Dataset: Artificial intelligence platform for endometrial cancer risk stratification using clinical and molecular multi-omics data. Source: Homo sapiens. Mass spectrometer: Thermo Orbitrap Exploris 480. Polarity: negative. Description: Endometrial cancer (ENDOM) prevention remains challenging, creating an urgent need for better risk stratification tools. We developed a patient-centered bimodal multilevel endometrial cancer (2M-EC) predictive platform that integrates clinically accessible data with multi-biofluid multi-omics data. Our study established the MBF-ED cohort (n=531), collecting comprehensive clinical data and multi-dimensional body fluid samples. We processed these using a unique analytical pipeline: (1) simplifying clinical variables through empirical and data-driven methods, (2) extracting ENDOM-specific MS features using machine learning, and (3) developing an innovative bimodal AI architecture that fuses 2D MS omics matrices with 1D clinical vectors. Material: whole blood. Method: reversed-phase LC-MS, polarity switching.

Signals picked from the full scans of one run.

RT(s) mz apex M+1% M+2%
43 198.976 1.5e6 - -
43 572.977 1.5e6 - -
43 356.908 1.5e6 - -
43 174.931 1.5e6 - -
43 412.870 1.4e6 - -
43 119.947 1.3e6 - -
43 181.072 1.2e6 - -
43 532.782 1.2e6 - -
43 530.992 1.2e6 - -
43 74.025 1.1e6 - -
43 514.810 1.1e6 - -
43 217.003 1.0e6 - -
43 588.952 9.5e5 - -
43 78.919 9.5e5 - -
43 364.979 8.5e5 - -
43 630.935 8.4e5 - -
43 186.038 6.3e5 - -
43 143.035 5.6e5 - -
44 179.056 5.3e6 - -
44 368.948 3.2e6 - -
44 310.989 2.6e6 - -
44 286.945 2.6e6 - -
44 392.992 2.5e6 - -
44 230.065 2.4e6 - -
44 365.044 2.1e6 - -
44 174.002 1.8e6 - -
44 253.031 1.8e6 - -
44 152.002 1.6e6 - -
44 450.950 1.5e6 - -
44 161.046 1.5e6 - -
44 384.922 1.2e6 - -
44 394.989 8.5e5 - -
44 214.070 7.2e5 - -
44 114.056 5.4e6 - -
44 226.070 4.1e6 - -
44 344.903 3.4e6 - -
44 144.967 3.1e6 - -
44 346.900 3.0e6 - -
44 172.015 2.8e6 - -
44 257.076 2.6e6 - -
44 370.945 1.7e6 - -
44 288.942 1.6e6 - -
44 395.055 1.5e6 - -
44 463.026 1.4e6 - -
44 283.041 1.4e6 - -
44 247.014 1.4e6 - -
44 426.906 1.3e6 - -
44 362.874 1.3e6 - -
44 428.903 1.2e6 - -
44 236.021 9.1e5 - -
44 188.021 8.9e5 - -
44 442.880 8.9e5 - -
44 228.986 8.8e5 - -
44 126.905 8.0e5 - -
44 420.833 7.4e5 - -
44 418.836 6.8e5 - -
44 280.871 6.0e5 - -
44 302.919 5.7e5 - -
45 398.958 1.6e6 - -
45 360.877 1.6e6 - -
45 341.000 1.4e6 - -
45 222.969 1.3e6 - -
45 423.003 1.1e6 - -
45 216.049 1.1e6 - -
45 348.897 1.0e6 - -
45 400.955 9.8e5 - -
45 402.862 8.5e5 - -
45 458.914 8.3e5 - -
45 414.932 7.0e5 - -
45 480.961 7.0e5 - -
45 342.997 6.6e5 - -
45 520.983 5.6e5 - -
46 199.038 5.7e6 - -
46 264.897 2.6e6 - -
46 253.093 2.3e6 - -
46 277.024 2.0e6 - -
46 223.082 1.9e6 - -
46 164.954 1.1e6 - -
46 206.939 1.0e6 - -
46 404.859 9.4e5 - -
46 660.889 7.7e5 - -
46 310.114 6.9e5 - -
46 278.874 6.4e5 - -
46 456.917 5.8e5 - -
46 322.856 5.7e6 - -
46 320.859 4.0e6 - -
46 226.033 3.3e6 - -
46 162.957 2.5e6 - -
46 324.853 2.3e6 - -
46 336.833 2.1e6 - -
46 112.052 1.9e6 - -
46 204.942 1.9e6 - -
46 340.827 1.2e6 - -
46 382.812 8.3e5 - -
46 197.007 8.0e5 - -
46 354.804 6.4e5 - -
46 472.890 6.3e5 - -
46 491.920 5.7e5 - -
47 185.994 5.5e6 - -
47 240.049 5.0e6 11 -
47 262.900 3.1e6 - -
47 374.914 2.8e6 - -
47 338.830 2.6e6 - -
47 392.885 1.7e6 - -
47 173.093 1.4e6 - -
47 738.726 1.3e6 - -
47 380.814 1.2e6 - -
47 450.843 1.2e6 - -
47 648.820 1.0e6 - -
47 166.018 1.0e6 - -
47 678.770 9.4e5 - -
47 514.703 9.3e5 - -
47 396.788 9.2e5 - -
47 378.908 8.7e5 - -
47 566.760 8.4e5 - -
47 436.867 8.3e5 - -
47 80.917 8.3e5 - -
47 174.088 8.2e5 - -
47 378.817 8.0e5 - -
47 114.020 8.0e5 - -
47 473.950 7.9e5 - -
47 842.663 7.4e5 - -
47 798.681 7.3e5 - -
48 228.085 4.7e6 - -
48 316.955 4.0e6 - -
48 532.902 3.2e6 - -
48 174.030 3.1e6 - -
48 376.911 2.8e6 - -
48 604.838 2.5e6 - -
48 252.980 2.2e6 - -
48 664.793 1.7e6 - -
48 145.014 1.4e6 - -
48 187.991 1.3e6 - -
48 584.960 1.1e6 - -
48 145.540 9.8e5 - -
48 432.873 8.9e5 - -
48 706.778 8.4e5 - -
48 796.683 8.1e5 - -
48 586.958 7.6e5 - -
48 854.645 7.1e5 - -
48 158.106 7.0e5 - -
48 394.882 6.9e5 - -
48 650.817 6.1e5 - -
48 475.947 5.5e5 - -
48 393.006 4.7e6 16 -
48 183.016 4.1e6 - -
48 530.905 3.4e6 - -
48 123.043 3.3e6 - -
48 590.861 2.4e6 - -
48 562.853 1.9e6 - -
48 428.969 1.8e6 - -
48 466.938 1.5e6 - -
48 550.874 1.5e6 - -
48 119.035 1.4e6 - -
48 410.977 1.2e6 - -
48 662.796 1.1e6 - -
48 434.869 9.9e5 - -
48 452.962 9.2e5 - -
48 736.726 5.6e5 - -
49 258.997 3.3e6 - -
49 408.981 3.2e6 - -
49 446.936 2.8e6 - -
49 318.952 2.3e6 - -
49 186.045 2.1e6 - -
49 795.006 1.8e6 - -
49 722.752 1.7e6 - -
49 390.888 1.4e6 - -
49 450.964 1.2e6 - -
49 468.935 1.2e6 - -
49 782.707 1.2e6 - -
49 600.934 1.2e6 - -
49 476.941 1.0e6 - -
49 870.935 1.0e6 - -
49 72.771 9.2e5 - -
49 334.926 7.3e5 - -
49 424.953 6.2e5 - -
49 578.828 6.0e5 - -
49 466.817 5.9e5 - -
50 71.014 5.6e6 - -
50 217.012 4.5e6 - -
50 371.010 4.4e6 - -
50 307.034 2.9e6 - -
50 208.983 2.6e6 - -
50 332.929 1.2e6 - -
50 260.993 1.1e6 - -
50 658.893 9.4e5 - -
50 602.931 8.5e5 - -
50 483.024 8.1e5 - -
50 503.075 5.6e6 - -
50 525.057 5.3e6 - -
50 226.977 4.2e6 - -
50 173.009 3.9e6 - -
50 151.026 3.4e6 - -
50 166.013 3.2e6 - -
50 547.039 2.9e6 - -
50 116.035 2.7e6 - -
50 260.023 2.1e6 - -
50 133.014 1.5e6 - -
50 221.012 1.5e6 - -
50 72.993 7.3e5 - -
51 481.093 5.7e6 - -
51 111.009 4.5e6 - -
51 170.944 3.9e6 - -
51 189.040 3.8e6 - -
51 101.024 3.0e6 - -
51 129.019 2.8e6 - -
51 130.051 2.4e6 - -
51 85.029 2.1e6 - -
51 74.962 2.1e6 - -
51 69.999 1.6e6 - -
51 172.941 1.5e6 - -
51 133.050 1.2e6 - -
51 211.070 8.0e5 - -
51 644.916 5.7e5 - -
52 715.065 5.4e6 25 -
52 665.093 5.0e6 30 -
52 154.974 4.7e6 - -
52 643.111 3.9e6 - -
52 337.052 2.0e6 - -
52 855.849 1.7e6 - -
52 209.054 1.2e6 - -
52 293.049 1.2e6 - -
52 229.083 1.2e6 - -
52 963.191 1.0e6 - -
52 1007.155 9.9e5 - -
52 208.974 8.5e5 - -
52 175.025 7.0e5 - -
52 711.058 6.5e5 - -
52 687.075 6.3e6 22 17
52 269.075 5.6e6 - -
52 225.086 5.6e6 - -
52 73.029 5.4e6 - -
52 160.999 4.4e6 - -
52 330.043 2.6e6 - -
52 131.035 1.7e6 - -
52 395.003 1.7e6 - -
52 826.954 1.7e6 - -
52 703.047 1.6e6 - -
52 868.938 1.5e6 - -
52 542.975 1.4e6 - -
52 241.059 1.4e6 - -
52 157.098 1.3e6 - -
52 738.049 1.3e6 - -
52 884.912 1.3e6 - -
52 985.172 1.3e6 - -
52 1045.110 1.0e6 - -
52 223.070 9.4e5 - -
52 171.077 8.8e5 - -
53 753.021 6.0e6 - -
53 239.015 4.8e6 - -
53 203.104 4.2e6 - -
53 505.988 3.3e6 - -
53 185.043 2.8e6 - -
53 159.114 2.5e6 - -
53 527.002 2.0e6 - -
53 72.772 1.9e6 - -
53 162.996 1.6e6 - -
53 98.956 1.2e6 - -
53 222.983 1.1e6 - -
53 812.978 1.1e6 - -
53 384.935 9.9e5 - -
53 813.037 6.2e5 - -
53 168.028 6.0e5 - -
54 129.017 6.5e6 - -
54 264.934 3.8e6 - -
54 131.013 3.5e6 - -
54 88.040 3.3e6 - -
54 527.970 2.0e6 - -
54 732.041 2.0e6 - -
54 240.973 1.5e6 - -
54 285.049 1.2e6 - -
54 251.015 9.3e5 - -
54 549.952 8.5e5 - -
54 828.952 8.2e5 - -
54 102.056 7.2e5 - -
54 514.940 6.5e5 - -
54 358.033 5.8e6 - -
54 269.088 5.7e6 - -
54 227.054 2.3e6 - -
54 810.980 2.1e6 - -
54 725.031 2.0e6 - -
54 331.037 1.8e6 - -
54 360.973 1.5e6 - -
54 366.996 1.4e6 - -
54 712.060 1.1e6 - -
54 185.093 1.1e6 - -
54 310.989 9.3e5 - -
54 762.983 9.0e5 - -
54 168.952 7.6e5 - -
54 498.967 6.7e5 - -
54 172.999 6.6e5 - -
54 544.973 6.5e5 - -
54 104.035 6.5e5 - -
54 374.979 5.7e5 - -
55 116.072 6.4e6 - -
55 737.047 4.5e6 - -
55 469.043 3.6e6 - -
55 747.011 2.9e6 - -
55 123.544 2.7e6 - -
55 354.994 2.3e6 - -
55 694.086 1.8e6 - -
55 476.988 1.3e6 - -
55 567.019 1.1e6 - -
55 492.962 9.6e5 - -
55 337.013 9.5e5 - -
55 201.088 9.4e5 - -
55 551.046 8.3e5 - -
55 88.988 8.2e5 - -
55 341.000 7.3e5 - -
55 591.992 6.8e5 - -
55 850.996 6.5e5 - -
55 105.019 6.2e5 - -
55 216.049 6.2e5 - -
55 187.001 5.5e5 - -
56 253.030 3.8e6 - -
56 118.969 2.7e6 - -
56 485.017 2.0e6 - -
56 175.014 1.9e6 - -
56 710.059 1.6e6 - -
56 199.059 1.6e6 - -
56 770.998 9.0e5 - -
56 132.030 8.8e5 - -
56 174.030 8.7e5 - -
56 528.998 8.6e5 - -
56 701.070 8.1e5 - -
56 71.050 8.0e5 - -
56 448.004 6.7e5 - -
56 270.079 6.7e5 - -
56 141.013 6.3e5 - -
56 496.991 2.1e6 - -
56 563.013 1.1e6 - -
56 359.034 1.0e6 - -
56 252.047 8.9e5 - -
56 419.016 8.3e5 - -
56 427.025 8.3e5 - -
56 230.064 7.9e5 - -
56 580.996 7.3e5 - -
56 161.045 6.3e5 - -
57 176.039 1.2e6 - -
57 594.968 1.1e6 - -
57 544.034 9.8e5 - -
57 223.082 9.7e5 - -
57 283.041 8.3e5 - -
57 442.976 7.2e5 - -
57 307.002 6.7e5 - -
57 163.061 6.6e5 - -
57 338.937 6.6e5 - -
57 498.989 6.4e5 - -
58 218.103 2.2e6 - -
58 754.024 1.5e6 - -
58 257.075 1.1e6 - -
58 352.013 9.8e5 - -
58 258.913 8.8e5 - -
58 660.996 6.4e5 - -
58 226.070 6.4e5 - -
58 720.047 6.3e5 - -
58 228.085 2.4e6 - -
58 208.062 2.3e6 - -
58 146.040 1.9e6 - -
58 512.965 1.9e6 - -
58 375.001 1.6e6 - -
58 166.008 1.4e6 - -
58 282.958 1.3e6 - -
58 365.044 9.1e5 - -
58 226.089 6.9e5 - -
58 270.091 6.2e5 - -
59 114.056 4.9e6 - -
59 433.013 3.0e6 - -
59 200.945 1.6e6 - -
59 447.047 1.5e6 - -
59 75.009 1.4e6 - -
59 552.983 1.4e6 - -
59 444.985 1.2e6 - -
59 536.047 9.5e5 - -
59 284.033 9.2e5 - -
59 769.997 8.8e5 - -
59 676.971 8.7e5 - -
59 148.044 8.7e5 - -
59 260.057 8.5e5 - -
59 200.054 7.2e5 - -
59 529.050 6.3e5 - -
59 514.963 6.2e5 - -
60 365.016 1.4e6 - -
60 178.973 1.2e6 - -
60 456.009 1.1e6 - -
60 471.008 1.0e6 - -
60 530.992 9.0e5 - -
60 343.030 7.9e5 - -
60 364.979 7.8e5 - -
60 389.005 7.4e5 - -
60 332.040 6.0e5 - -
60 749.010 5.9e5 - -
60 272.065 4.5e6 - -
60 181.051 2.9e6 - -
60 86.025 2.2e6 - -
60 198.075 1.4e6 - -
60 392.992 1.1e6 - -
60 448.989 1.0e6 - -
60 578.993 9.4e5 - -
60 155.033 8.7e5 - -
